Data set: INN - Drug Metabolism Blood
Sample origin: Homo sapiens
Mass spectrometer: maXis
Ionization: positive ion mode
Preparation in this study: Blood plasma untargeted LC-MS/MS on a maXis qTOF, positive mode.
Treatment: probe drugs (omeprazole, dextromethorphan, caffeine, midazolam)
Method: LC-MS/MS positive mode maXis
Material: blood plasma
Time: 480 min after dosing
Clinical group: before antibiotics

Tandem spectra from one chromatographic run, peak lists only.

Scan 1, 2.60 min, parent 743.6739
136.076, 7.8;
169.060, 14.0;
268.135, 7.7;
382.161, 9.5;
651.835, 10.3;
654.988, 7.7;
680.350, 26.3;
680.845, 10.0;
691.682, 8.7;
725.995, 7.8;
730.999, 11.0;
731.983, 9.0;
733.574, 9.3;
737.334, 8.2;
737.674, 24.0;
738.003, 23.5;
740.379, 13.3;
743.668, 100.0

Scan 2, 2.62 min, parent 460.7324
169.050, 13.5;
185.097, 14.5;
194.128, 14.2;
243.116, 10.4;
246.117, 16.6;
254.163, 21.1;
263.071, 11.1;
263.141, 100.0;
264.142, 21.1;
290.162, 10.4;
320.169, 11.4;
322.246, 10.4;
329.664, 22.5;
350.131, 11.1;
369.189, 11.8;
435.337, 13.1;
437.885, 12.5;
460.738, 20.1

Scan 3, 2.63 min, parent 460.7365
120.081, 10.6;
187.060, 6.6;
254.167, 8.1;
263.141, 100.0;
263.867, 4.2;
264.141, 15.7;
313.171, 4.5;
329.160, 7.0;
350.176, 10.0;
355.197, 5.7;
369.185, 6.7;
378.195, 9.2;
378.689, 5.4;
432.230, 4.3;
437.068, 4.6;
451.734, 11.0;
452.234, 12.2;
460.734, 10.6

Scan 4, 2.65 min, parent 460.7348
176.876, 9.2;
183.114, 8.4;
263.138, 100.0;
264.142, 12.2;
284.893, 9.9;
303.983, 7.1;
317.042, 9.2;
320.666, 18.7;
330.174, 7.3;
338.995, 7.8;
350.172, 31.2;
369.199, 9.4;
369.692, 10.9;
377.174, 7.1;
378.194, 28.1;
428.141, 7.8;
452.229, 8.6;
460.736, 27.1

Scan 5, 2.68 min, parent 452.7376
135.008, 4.8;
193.962, 5.1;
209.142, 6.6;
254.161, 8.7;
263.141, 100.0;
264.144, 14.9;
265.157, 11.9;
285.129, 4.8;
321.377, 5.7;
322.179, 10.7;
339.161, 5.6;
350.176, 15.0;
350.222, 5.7;
361.191, 18.6;
370.705, 8.2;
408.242, 5.6;
445.231, 5.0;
452.744, 12.4

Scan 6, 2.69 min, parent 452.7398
120.083, 11.8;
157.104, 8.4;
254.162, 9.7;
263.137, 100.0;
264.140, 11.2;
314.799, 8.8;
326.279, 6.9;
336.230, 14.9;
347.195, 11.3;
351.158, 6.7;
361.692, 10.3;
370.205, 6.3;
370.701, 10.4;
380.244, 8.5;
408.222, 7.2;
444.235, 6.1;
451.193, 5.8;
452.739, 21.8

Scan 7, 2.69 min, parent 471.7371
86.098, 28.6;
132.104, 100.0;
159.119, 25.3;
245.189, 32.5;
255.113, 27.3;
260.106, 20.8;
275.175, 21.4;
290.916, 24.7;
295.193, 16.9;
296.150, 40.3;
324.141, 20.1;
326.979, 17.5;
375.133, 33.8;
386.138, 21.4;
416.869, 20.1;
437.008, 20.1;
453.330, 37.0;
470.037, 38.3

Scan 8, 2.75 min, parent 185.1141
79.021, 15.4;
143.997, 18.0;
145.111, 10.8;
150.064, 11.6;
152.027, 10.2;
159.968, 5.8;
161.969, 8.4;
163.004, 10.8;
163.046, 7.3;
163.114, 28.5;
181.125, 9.6;
185.116, 100.0

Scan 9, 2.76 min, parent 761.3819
80.950, 6.7;
139.053, 9.7;
229.118, 10.5;
239.937, 6.9;
245.105, 9.1;
269.120, 12.1;
269.239, 7.9;
280.126, 8.3;
416.001, 7.7;
418.197, 9.3;
434.201, 100.0;
435.202, 26.9;
436.192, 7.5;
483.056, 7.7;
638.454, 8.9;
655.836, 7.1;
757.377, 8.1;
761.378, 18.2

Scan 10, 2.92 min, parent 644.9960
172.036, 74.0;
276.019, 72.0;
294.168, 56.0;
373.224, 54.0;
385.008, 74.0;
386.876, 68.0;
403.960, 58.0;
412.302, 60.0;
413.280, 62.0;
439.264, 86.0;
442.977, 78.0;
443.041, 72.0;
460.851, 64.0;
532.797, 100.0;
545.068, 52.0;
562.654, 88.0;
637.713, 54.0;
642.944, 66.0

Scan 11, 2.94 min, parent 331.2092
120.081, 5.7;
136.011, 9.0;
180.885, 6.4;
191.122, 4.3;
198.136, 8.5;
220.015, 5.0;
229.100, 8.7;
229.192, 6.1;
247.946, 6.9;
252.192, 8.5;
269.131, 6.1;
313.183, 3.8;
313.225, 6.4;
329.150, 6.1;
331.213, 100.0

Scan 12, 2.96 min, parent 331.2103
147.118, 8.0;
161.126, 6.0;
173.095, 9.7;
188.917, 5.7;
213.122, 7.5;
219.086, 9.7;
224.906, 7.7;
227.060, 9.2;
236.030, 12.2;
253.189, 8.2;
266.128, 5.2;
283.113, 8.0;
287.096, 6.2;
311.093, 11.2;
315.131, 7.7;
326.981, 6.2;
329.204, 9.7;
331.208, 100.0

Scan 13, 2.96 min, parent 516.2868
140.078, 10.1;
144.080, 14.4;
199.020, 21.0;
257.188, 9.6;
270.118, 8.8;
285.188, 13.3;
286.195, 8.8;
303.201, 18.3;
312.754, 8.8;
322.212, 9.8;
323.229, 11.2;
343.144, 8.8;
343.189, 100.0;
344.190, 22.6;
394.165, 9.6;
478.201, 12.5;
482.376, 9.6;
497.245, 8.8

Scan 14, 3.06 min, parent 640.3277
158.966, 43.3;
217.104, 34.3;
258.896, 35.8;
288.894, 32.8;
336.262, 52.2;
434.888, 35.8;
449.080, 47.8;
461.766, 46.3;
464.290, 100.0;
464.870, 67.2;
465.238, 34.3;
490.751, 49.2;
497.848, 58.2;
517.142, 40.3;
559.149, 31.3;
565.413, 65.7;
600.409, 67.2;
607.160, 49.2

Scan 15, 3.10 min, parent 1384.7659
138.056, 59.4;
168.067, 26.9;
186.073, 23.4;
204.090, 53.8;
274.092, 94.0;
292.104, 40.6;
366.140, 100.0;
983.477, 28.8;
984.496, 31.9;
1266.553, 24.4;
1336.760, 21.9;
1347.792, 24.1;
1359.212, 25.3;
1360.812, 28.4;
1375.276, 37.8;
1380.997, 29.1;
1382.510, 30.0;
1383.189, 34.7

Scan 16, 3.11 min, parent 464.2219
137.057, 7.4;
144.076, 10.3;
198.946, 6.2;
205.021, 6.0;
238.104, 6.7;
264.051, 6.9;
266.207, 6.9;
267.110, 8.9;
270.135, 10.3;
287.114, 7.1;
288.158, 9.1;
297.123, 32.6;
301.139, 8.9;
376.168, 7.4;
384.893, 8.3;
421.962, 7.8;
427.976, 13.2;
464.219, 100.0

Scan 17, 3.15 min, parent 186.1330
79.020, 10.8;
93.036, 15.3;
105.937, 11.4;
143.965, 10.5;
143.994, 9.6;
144.991, 11.1;
145.103, 36.5;
146.108, 21.9;
147.083, 12.6;
161.970, 7.8;
163.120, 100.0;
164.061, 12.0;
164.101, 7.8;
168.942, 10.2;
181.126, 44.0;
181.949, 9.3;
182.129, 7.8;
186.135, 27.0

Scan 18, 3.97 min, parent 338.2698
83.050, 46.1;
131.082, 82.7;
173.946, 51.9;
183.091, 96.2;
194.869, 55.8;
213.004, 86.5;
220.972, 71.1;
256.121, 48.1;
266.917, 53.8;
268.139, 50.0;
277.219, 53.8;
291.161, 78.9;
293.122, 57.7;
336.029, 73.1;
336.199, 30.8;
336.260, 100.0

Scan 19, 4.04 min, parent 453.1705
159.970, 11.2;
206.966, 10.9;
219.138, 9.5;
227.014, 7.1;
253.002, 10.7;
268.864, 7.7;
311.256, 13.3;
332.852, 8.6;
351.145, 10.1;
375.342, 8.6;
376.400, 10.9;
377.287, 10.9;
393.153, 7.4;
413.251, 8.9;
414.283, 9.2;
425.964, 13.0;
451.266, 9.8;
453.169, 100.0

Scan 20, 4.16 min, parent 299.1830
85.099, 8.3;
150.959, 7.1;
197.050, 8.0;
220.800, 9.5;
225.887, 9.8;
239.252, 17.8;
253.181, 12.0;
254.189, 13.5;
254.234, 18.5;
257.961, 8.3;
264.136, 15.1;
276.861, 10.2;
279.235, 16.6;
282.277, 21.5;
283.095, 5.8;
299.182, 100.0

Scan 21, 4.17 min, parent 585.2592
89.058, 8.0;
220.078, 8.0;
271.150, 10.0;
276.093, 7.0;
291.021, 5.5;
293.090, 5.7;
299.139, 100.0;
299.681, 7.3;
352.220, 5.7;
352.754, 5.7;
362.653, 5.5;
407.238, 6.8;
481.145, 7.3;
520.044, 6.6;
541.102, 8.9;
543.113, 8.0;
565.332, 6.8;
583.257, 18.4

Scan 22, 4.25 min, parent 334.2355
203.179, 7.0;
233.905, 14.6;
273.846, 14.6;
276.892, 10.9;
286.884, 12.9;
287.150, 17.6;
288.883, 8.9;
293.919, 8.6;
306.899, 9.6;
331.217, 7.0;
334.237, 100.0

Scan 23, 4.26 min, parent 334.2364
203.880, 5.5;
218.869, 6.6;
236.880, 5.9;
240.854, 4.7;
241.080, 7.6;
266.958, 6.4;
272.119, 7.4;
274.086, 8.3;
310.851, 8.3;
331.096, 5.7;
334.236, 100.0

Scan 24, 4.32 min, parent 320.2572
109.103, 7.6;
133.078, 9.2;
167.069, 7.9;
316.925, 7.4;
318.205, 7.9;
318.258, 6.6;
320.253, 100.0

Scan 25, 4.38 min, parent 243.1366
115.951, 11.5;
185.088, 11.0;
215.869, 9.9;
218.883, 10.1;
243.140, 100.0

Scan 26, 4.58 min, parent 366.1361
95.086, 43.6;
127.006, 22.8;
141.020, 35.6;
226.877, 23.8;
247.944, 27.7;
254.224, 22.8;
275.047, 26.7;
298.175, 28.7;
306.864, 19.8;
325.000, 33.7;
345.166, 21.8;
366.138, 100.0

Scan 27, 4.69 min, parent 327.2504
77.005, 7.8;
113.025, 9.0;
133.083, 6.4;
173.108, 6.4;
176.866, 9.0;
191.143, 13.2;
251.910, 8.1;
257.063, 8.1;
261.898, 13.2;
262.899, 11.8;
265.016, 7.0;
267.283, 12.9;
280.931, 6.7;
303.193, 7.6;
308.285, 11.2;
325.193, 10.1;
325.274, 11.8;
327.248, 100.0

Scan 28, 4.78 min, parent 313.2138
116.064, 6.6;
147.115, 7.5;
161.130, 8.9;
163.111, 7.5;
184.901, 11.6;
189.037, 8.4;
225.101, 5.9;
231.039, 7.3;
239.203, 8.9;
245.150, 4.1;
269.229, 7.3;
271.169, 5.9;
287.135, 8.0;
291.118, 5.5;
298.180, 4.6;
310.357, 4.3;
311.146, 6.6;
313.216, 100.0

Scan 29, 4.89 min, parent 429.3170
120.103, 8.2;
132.989, 10.8;
153.089, 8.0;
201.168, 10.3;
213.144, 7.5;
239.231, 6.9;
255.230, 7.7;
270.152, 6.9;
300.270, 6.4;
311.293, 27.2;
312.296, 13.6;
325.168, 9.8;
359.047, 6.2;
368.157, 8.2;
409.335, 6.9;
409.375, 14.1;
424.150, 8.5;
429.319, 100.0

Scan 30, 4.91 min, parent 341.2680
98.105, 5.6;
123.080, 10.1;
127.074, 8.8;
154.121, 10.7;
168.139, 8.6;
172.134, 8.2;
221.189, 6.7;
245.233, 6.2;
269.952, 6.4;
280.256, 7.3;
297.222, 7.5;
298.273, 7.5;
299.286, 7.1;
318.200, 6.4;
322.252, 9.9;
322.277, 7.3;
339.223, 6.7;
341.265, 100.0

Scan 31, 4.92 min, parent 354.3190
95.018, 12.0;
129.073, 12.0;
144.846, 9.8;
147.085, 19.0;
149.101, 11.7;
150.096, 12.3;
189.022, 12.6;
293.248, 14.4;
312.030, 13.2;
313.295, 50.3;
314.287, 11.4;
331.306, 100.0;
332.299, 11.7;
333.314, 14.4;
346.085, 11.0;
349.313, 13.5;
351.350, 11.4;
354.318, 62.3

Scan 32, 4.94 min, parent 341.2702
113.079, 5.2;
137.096, 6.3;
142.156, 5.3;
143.085, 5.3;
176.952, 5.7;
186.975, 4.5;
251.010, 5.5;
257.107, 5.7;
265.024, 5.5;
280.264, 7.8;
281.268, 4.3;
289.002, 6.3;
298.272, 10.7;
310.030, 6.2;
322.094, 6.2;
322.274, 5.0;
339.236, 8.3;
341.267, 100.0

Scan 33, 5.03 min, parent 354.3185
75.024, 10.6;
90.979, 5.9;
121.073, 12.6;
147.072, 6.6;
147.088, 6.9;
156.026, 5.4;
251.273, 6.6;
260.232, 8.8;
296.288, 8.1;
308.314, 5.7;
313.294, 9.2;
315.268, 5.5;
330.891, 8.5;
331.303, 100.0;
332.306, 9.0;
337.162, 9.2;
349.320, 10.1;
354.321, 32.4

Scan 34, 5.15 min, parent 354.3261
77.004, 21.7;
111.064, 15.2;
112.125, 14.1;
117.075, 14.5;
118.074, 13.8;
127.097, 14.9;
129.072, 26.8;
131.087, 18.8;
203.017, 13.4;
238.928, 16.3;
265.052, 13.8;
313.296, 40.6;
314.296, 24.6;
331.303, 100.0;
332.317, 42.7;
333.304, 15.6;
338.335, 36.6;
349.317, 39.1

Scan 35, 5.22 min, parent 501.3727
80.948, 10.7;
123.042, 10.4;
159.114, 13.4;
221.089, 11.3;
253.230, 12.8;
268.140, 9.8;
298.228, 14.8;
335.185, 10.7;
403.226, 11.9;
405.334, 9.5;
407.715, 10.7;
423.384, 14.2;
441.781, 9.2;
448.360, 9.8;
463.244, 11.0;
479.287, 10.1;
481.283, 10.4;
501.379, 100.0

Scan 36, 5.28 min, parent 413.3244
80.948, 9.1;
83.020, 14.3;
91.053, 10.2;
153.030, 7.0;
193.122, 4.3;
221.182, 5.7;
253.227, 7.5;
258.902, 4.1;
261.899, 5.5;
265.216, 7.5;
278.101, 9.3;
330.080, 6.1;
337.163, 3.6;
374.276, 6.8;
387.246, 5.5;
411.372, 5.0;
413.325, 100.0

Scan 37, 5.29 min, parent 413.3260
83.020, 8.5;
111.115, 8.7;
119.087, 11.4;
129.877, 9.9;
198.097, 8.7;
215.866, 8.7;
274.180, 6.7;
314.805, 7.2;
328.968, 7.2;
331.209, 8.0;
332.912, 7.5;
341.305, 9.7;
360.957, 7.0;
371.169, 8.0;
378.753, 8.0;
411.248, 10.4;
411.307, 8.7;
413.329, 100.0

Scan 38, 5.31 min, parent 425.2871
123.117, 7.0;
144.957, 9.5;
147.101, 5.1;
158.110, 6.8;
162.907, 4.9;
185.011, 5.7;
198.950, 7.2;
216.927, 6.8;
247.206, 5.7;
279.231, 5.9;
284.822, 9.8;
317.829, 8.3;
355.258, 5.9;
365.201, 4.7;
385.181, 4.3;
387.322, 6.2;
401.228, 4.7;
425.291, 100.0

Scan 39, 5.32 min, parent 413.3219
80.943, 5.9;
119.087, 10.9;
120.088, 7.2;
149.025, 8.2;
240.904, 4.2;
262.049, 6.1;
312.804, 4.9;
336.818, 4.0;
345.789, 6.4;
347.782, 5.0;
353.972, 4.7;
377.342, 5.7;
388.269, 4.9;
393.343, 6.1;
411.251, 2.7;
411.306, 6.7;
411.352, 4.7;
413.325, 100.0

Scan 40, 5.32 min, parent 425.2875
161.970, 14.2;
188.943, 14.8;
204.962, 11.2;
215.891, 14.5;
251.144, 10.6;
283.820, 10.6;
284.817, 11.2;
286.962, 9.1;
299.188, 14.2;
309.129, 9.7;
315.125, 12.4;
329.015, 11.2;
358.950, 8.8;
380.060, 8.8;
386.187, 12.1;
404.089, 13.9;
407.302, 11.2;
425.289, 100.0

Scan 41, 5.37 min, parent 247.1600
124.087, 100.0;
125.090, 9.3;
132.955, 7.8;
155.104, 8.3;
165.117, 4.9;
166.112, 8.0;
181.012, 7.8;
190.119, 9.8;
194.126, 11.4;
206.138, 4.4;
208.869, 5.7;
217.866, 13.7;
222.142, 11.1

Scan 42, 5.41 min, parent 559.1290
131.086, 9.1;
132.101, 5.5;
281.173, 7.3;
283.190, 15.3;
291.873, 8.4;
300.044, 5.6;
301.066, 5.8;
331.241, 7.3;
339.252, 6.5;
356.097, 6.9;
373.046, 6.5;
373.105, 8.7;
373.135, 5.6;
377.278, 6.4;
516.901, 6.0;
521.045, 6.0;
556.377, 9.6;
559.129, 100.0

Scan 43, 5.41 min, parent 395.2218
158.995, 16.9;
173.012, 28.5;
174.993, 14.9;
187.029, 17.4;
199.023, 21.2;
209.086, 16.2;
257.097, 12.1;
313.171, 29.0;
331.177, 100.0;
332.184, 16.4;
333.169, 18.7;
349.191, 64.6;
351.186, 24.0;
367.151, 11.4;
367.203, 44.4;
368.199, 20.2;
372.205, 12.9;
379.319, 15.7

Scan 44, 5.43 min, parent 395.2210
158.996, 53.0;
170.995, 27.1;
173.012, 91.5;
174.989, 35.7;
186.982, 29.9;
189.005, 30.8;
199.001, 28.1;
213.044, 31.4;
313.170, 80.8;
331.176, 54.6;
332.188, 39.0;
333.176, 35.1;
349.186, 94.2;
350.184, 29.3;
351.184, 46.3;
353.283, 52.4;
367.204, 100.0;
372.205, 27.4

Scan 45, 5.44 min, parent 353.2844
80.946, 12.4;
144.981, 10.5;
147.082, 21.0;
167.175, 10.5;
173.012, 14.2;
174.990, 18.0;
181.031, 9.9;
183.051, 9.9;
193.028, 10.2;
250.192, 11.6;
253.289, 10.2;
296.284, 11.6;
308.151, 10.8;
313.297, 40.0;
315.114, 13.2;
331.303, 100.0;
332.305, 14.2;
351.185, 10.2

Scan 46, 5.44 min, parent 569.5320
167.127, 2.5;
221.040, 1.8;
295.897, 1.6;
308.909, 1.6;
312.761, 2.1;
314.290, 2.0;
317.250, 1.6;
328.343, 3.1;
511.320, 1.5;
551.398, 2.0;
551.506, 1.9;
552.526, 4.2;
553.530, 1.7;
566.423, 1.5;
566.606, 2.2;
567.388, 4.4;
567.573, 1.7;
569.533, 100.0

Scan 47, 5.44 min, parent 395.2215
115.962, 15.0;
142.998, 13.2;
156.987, 11.8;
158.998, 12.5;
174.993, 21.2;
191.020, 13.4;
205.037, 15.0;
313.172, 48.2;
331.180, 57.4;
332.184, 35.0;
333.183, 24.1;
349.188, 83.3;
350.191, 18.1;
353.281, 11.8;
367.200, 100.0;
369.206, 12.1;
370.202, 21.2;
372.202, 42.8

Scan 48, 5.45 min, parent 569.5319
162.907, 4.2;
189.125, 4.5;
190.170, 4.0;
235.138, 4.2;
263.085, 4.7;
268.981, 4.7;
288.902, 4.7;
299.302, 6.1;
313.292, 4.5;
323.157, 4.7;
325.120, 4.2;
336.733, 4.5;
387.283, 4.2;
403.274, 4.0;
497.443, 4.3;
550.930, 4.3;
552.513, 4.2;
569.532, 100.0

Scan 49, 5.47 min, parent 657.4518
147.083, 3.9;
169.157, 4.3;
180.062, 4.9;
257.076, 5.5;
267.155, 4.2;
301.234, 5.0;
315.162, 4.3;
323.251, 7.4;
324.255, 3.9;
393.155, 3.9;
447.667, 4.0;
490.354, 5.0;
500.768, 4.2;
537.313, 4.5;
614.233, 4.9;
619.460, 4.5;
641.559, 5.0;
657.459, 100.0

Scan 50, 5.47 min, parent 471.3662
85.026, 8.4;
91.054, 6.3;
135.121, 6.8;
152.998, 7.7;
160.031, 6.5;
162.908, 8.4;
263.240, 7.7;
267.153, 6.5;
375.353, 8.2;
415.318, 6.3;
415.366, 5.4;
417.361, 7.2;
433.346, 7.2;
436.275, 8.2;
451.373, 6.8;
468.893, 6.8;
469.441, 10.3;
471.368, 100.0

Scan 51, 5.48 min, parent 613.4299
107.964, 10.6;
121.099, 10.0;
168.008, 10.0;
180.145, 17.2;
184.893, 10.6;
193.087, 11.9;
197.029, 8.8;
208.993, 8.8;
265.837, 10.3;
293.175, 9.1;
311.888, 10.3;
326.155, 11.6;
483.373, 9.1;
503.159, 10.3;
508.254, 11.2;
569.065, 9.7;
611.285, 9.4;
613.430, 100.0

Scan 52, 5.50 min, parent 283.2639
81.069, 57.4;
83.021, 51.9;
85.096, 59.3;
111.116, 77.8;
115.963, 64.8;
147.114, 64.8;
154.016, 62.9;
195.172, 53.7;
215.889, 70.4;
233.880, 68.5;
233.899, 62.9;
243.135, 55.6;
246.237, 100.0;
247.220, 55.6;
249.920, 59.3;
261.887, 53.7;
265.252, 61.1;
279.904, 61.1

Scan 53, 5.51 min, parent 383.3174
97.102, 22.9;
111.035, 13.2;
127.029, 10.6;
139.113, 11.0;
193.193, 10.3;
205.026, 8.4;
241.224, 12.3;
252.136, 13.2;
303.273, 9.7;
321.309, 12.9;
323.249, 10.0;
338.343, 89.7;
339.356, 19.4;
344.075, 7.7;
352.280, 8.7;
381.290, 7.7;
381.334, 21.9;
383.316, 100.0

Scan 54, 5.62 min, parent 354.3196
77.004, 16.8;
78.005, 14.0;
79.021, 12.3;
85.043, 12.3;
97.096, 17.7;
99.062, 14.0;
101.040, 12.0;
113.080, 39.8;
129.091, 11.5;
131.088, 17.1;
147.090, 11.5;
295.276, 18.2;
309.203, 11.8;
313.294, 62.5;
331.300, 100.0;
332.305, 33.3;
333.296, 15.1;
354.321, 96.9

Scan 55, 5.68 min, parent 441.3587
82.944, 8.7;
121.102, 8.5;
162.909, 7.6;
191.070, 9.0;
232.006, 11.1;
280.201, 10.5;
285.796, 7.3;
310.041, 10.5;
318.989, 10.2;
323.200, 8.7;
329.825, 7.3;
345.056, 7.0;
347.784, 7.6;
362.974, 8.2;
397.135, 11.4;
416.173, 11.7;
422.428, 9.6;
441.354, 100.0

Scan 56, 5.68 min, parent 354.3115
75.026, 22.1;
80.948, 7.6;
88.076, 6.7;
95.017, 7.4;
99.070, 13.2;
101.041, 21.5;
113.023, 6.9;
121.063, 7.6;
149.103, 7.6;
157.185, 6.9;
167.071, 8.7;
169.141, 7.2;
173.136, 7.8;
245.231, 7.2;
313.289, 31.8;
315.302, 10.7;
331.302, 100.0;
332.307, 19.7

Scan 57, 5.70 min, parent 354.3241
89.038, 16.9;
97.100, 22.1;
113.073, 17.8;
117.072, 22.4;
125.078, 10.0;
129.070, 10.0;
131.090, 13.8;
133.976, 9.7;
159.123, 10.0;
177.127, 9.7;
295.287, 13.2;
313.264, 12.6;
313.292, 54.7;
314.297, 28.9;
331.305, 100.0;
332.311, 37.5;
350.338, 11.5;
354.321, 90.8

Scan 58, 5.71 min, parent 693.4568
190.903, 6.4;
205.148, 6.6;
261.932, 7.0;
268.008, 7.0;
274.853, 10.2;
378.778, 8.7;
382.312, 7.8;
382.764, 6.8;
387.796, 6.1;
396.822, 6.4;
410.401, 7.4;
435.052, 8.3;
458.985, 9.5;
468.400, 6.1;
483.387, 11.2;
526.918, 7.8;
545.418, 9.3;
693.458, 100.0

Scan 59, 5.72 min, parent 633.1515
109.101, 2.2;
113.133, 2.1;
207.005, 1.9;
221.136, 3.8;
223.068, 4.3;
226.059, 2.8;
241.039, 1.8;
283.045, 2.2;
300.071, 2.7;
356.079, 2.0;
357.069, 5.8;
372.099, 4.7;
373.104, 13.6;
399.285, 2.5;
445.124, 2.4;
631.471, 2.3;
631.534, 3.7;
633.151, 100.0

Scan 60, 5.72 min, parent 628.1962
223.064, 37.3;
225.043, 25.4;
281.050, 32.8;
285.010, 26.1;
286.016, 17.1;
297.083, 40.7;
299.064, 30.1;
355.071, 80.5;
356.074, 34.4;
357.074, 23.6;
360.026, 18.0;
371.101, 100.0;
372.100, 44.5;
373.097, 21.6;
431.093, 13.9;
445.117, 15.5;
446.127, 23.1;
447.126, 20.0

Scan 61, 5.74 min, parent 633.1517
174.076, 2.9;
225.054, 3.2;
268.990, 2.9;
285.011, 2.5;
297.082, 2.5;
299.064, 4.8;
301.060, 3.3;
356.072, 5.1;
357.065, 3.5;
372.106, 4.7;
373.101, 4.8;
374.103, 5.0;
375.103, 3.0;
447.110, 2.9;
581.052, 3.3;
630.229, 3.3;
630.536, 3.5;
633.149, 100.0

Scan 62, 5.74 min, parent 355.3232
77.006, 19.0;
97.103, 13.4;
103.058, 12.8;
113.075, 21.3;
121.068, 17.3;
129.074, 15.3;
147.063, 11.4;
153.114, 14.5;
171.058, 12.8;
181.081, 11.4;
186.965, 12.2;
313.294, 45.5;
314.295, 12.5;
331.304, 100.0;
332.311, 59.1;
349.323, 11.4;
353.309, 13.1;
355.320, 25.6

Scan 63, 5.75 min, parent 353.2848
77.002, 3.1;
89.041, 4.4;
95.018, 4.6;
179.096, 3.3;
230.141, 3.4;
269.000, 2.6;
293.135, 3.7;
314.168, 2.6;
314.330, 3.5;
319.337, 3.6;
321.251, 2.6;
331.305, 14.3;
332.311, 3.4;
351.209, 4.2;
351.251, 7.4;
353.284, 100.0

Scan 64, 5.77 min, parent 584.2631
286.132, 17.3;
299.140, 100.0;
300.143, 18.9;
584.264, 37.4

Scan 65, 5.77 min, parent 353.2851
109.030, 8.5;
117.071, 6.3;
141.123, 5.4;
151.071, 3.1;
167.996, 4.1;
263.167, 5.4;
295.288, 6.6;
312.267, 4.4;
313.292, 11.4;
323.160, 4.9;
331.308, 37.3;
333.286, 3.6;
333.310, 3.6;
351.212, 4.4;
351.248, 4.8;
351.345, 6.8;
353.286, 100.0

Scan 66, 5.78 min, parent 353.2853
113.082, 6.8;
141.160, 6.5;
147.083, 7.6;
165.050, 12.0;
194.108, 6.5;
223.130, 8.7;
231.146, 8.7;
289.104, 7.9;
291.110, 11.7;
299.272, 6.8;
313.305, 21.8;
314.294, 9.3;
331.302, 87.7;
332.315, 10.9;
333.303, 8.7;
349.323, 14.4;
351.324, 7.1;
353.285, 100.0

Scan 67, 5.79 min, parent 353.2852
97.066, 13.7;
101.043, 12.6;
113.079, 7.7;
125.134, 9.3;
129.074, 7.5;
131.088, 16.7;
145.101, 7.7;
158.967, 8.2;
179.106, 10.1;
199.185, 7.7;
206.165, 9.8;
209.078, 7.2;
222.908, 12.1;
242.942, 8.5;
313.287, 16.5;
331.298, 41.0;
351.251, 10.3;
353.281, 100.0

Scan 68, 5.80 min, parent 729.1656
152.074, 10.2;
397.041, 9.7;
558.059, 9.4;
569.124, 11.1;
581.128, 9.7;
591.094, 12.2;
632.142, 14.7;
663.128, 36.6;
679.068, 10.0;
685.435, 29.6;
686.440, 50.4;
687.445, 9.4;
693.138, 100.0;
693.788, 16.9;
694.143, 36.6;
695.138, 10.8;
706.143, 9.7;
707.120, 17.7

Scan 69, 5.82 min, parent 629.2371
133.988, 14.9;
170.999, 8.5;
261.906, 14.6;
331.103, 100.0;
332.104, 40.7;
343.102, 37.7;
346.346, 8.8;
349.307, 9.1;
356.080, 11.5;
393.190, 11.2;
472.891, 11.5;
519.065, 14.0;
577.081, 9.7;
595.438, 9.1;
615.499, 10.0;
620.151, 9.1;
626.643, 8.8;
629.242, 29.5

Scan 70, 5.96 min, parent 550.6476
82.948, 42.5;
90.976, 34.2;
115.966, 57.5;
160.909, 60.3;
187.048, 49.3;
187.932, 41.1;
190.889, 39.7;
195.101, 39.7;
226.954, 41.1;
253.139, 49.3;
277.183, 42.5;
295.278, 60.3;
298.355, 100.0;
305.150, 46.6;
392.033, 53.4;
415.729, 34.2;
547.287, 39.7;
547.590, 52.0

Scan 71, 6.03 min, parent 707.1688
80.950, 4.5;
179.108, 3.5;
184.893, 3.5;
211.049, 3.2;
277.183, 3.5;
284.811, 5.9;
346.855, 3.0;
356.082, 3.5;
371.119, 5.9;
447.110, 3.7;
448.142, 3.7;
507.339, 4.1;
543.340, 3.1;
544.643, 4.1;
565.376, 3.4;
644.012, 5.1;
704.917, 3.1;
707.169, 100.0

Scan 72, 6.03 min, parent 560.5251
80.948, 4.3;
82.945, 6.7;
96.928, 8.4;
175.112, 7.7;
197.980, 6.0;
323.306, 3.5;
352.802, 4.3;
354.802, 3.8;
389.971, 5.4;
392.733, 4.4;
402.766, 4.4;
446.725, 4.1;
448.709, 4.8;
533.704, 5.4;
543.750, 3.8;
557.442, 28.4;
558.451, 5.5;
560.524, 100.0

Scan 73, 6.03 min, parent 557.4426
80.949, 18.3;
107.965, 13.4;
197.153, 16.5;
211.098, 14.3;
224.026, 19.2;
256.807, 17.0;
289.255, 14.7;
336.365, 12.5;
356.063, 16.5;
368.739, 13.4;
386.982, 13.4;
455.787, 18.3;
487.160, 14.3;
497.204, 13.4;
515.155, 17.4;
519.470, 12.5;
555.435, 14.3;
557.438, 100.0

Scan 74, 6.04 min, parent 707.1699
115.967, 2.3;
158.963, 2.0;
206.902, 2.8;
213.778, 2.2;
224.076, 2.1;
225.065, 5.4;
243.852, 2.4;
268.981, 2.1;
287.019, 2.6;
361.026, 3.2;
373.099, 4.8;
385.745, 2.0;
430.086, 2.9;
431.093, 2.4;
445.108, 4.5;
446.141, 2.1;
447.119, 2.1;
707.171, 100.0
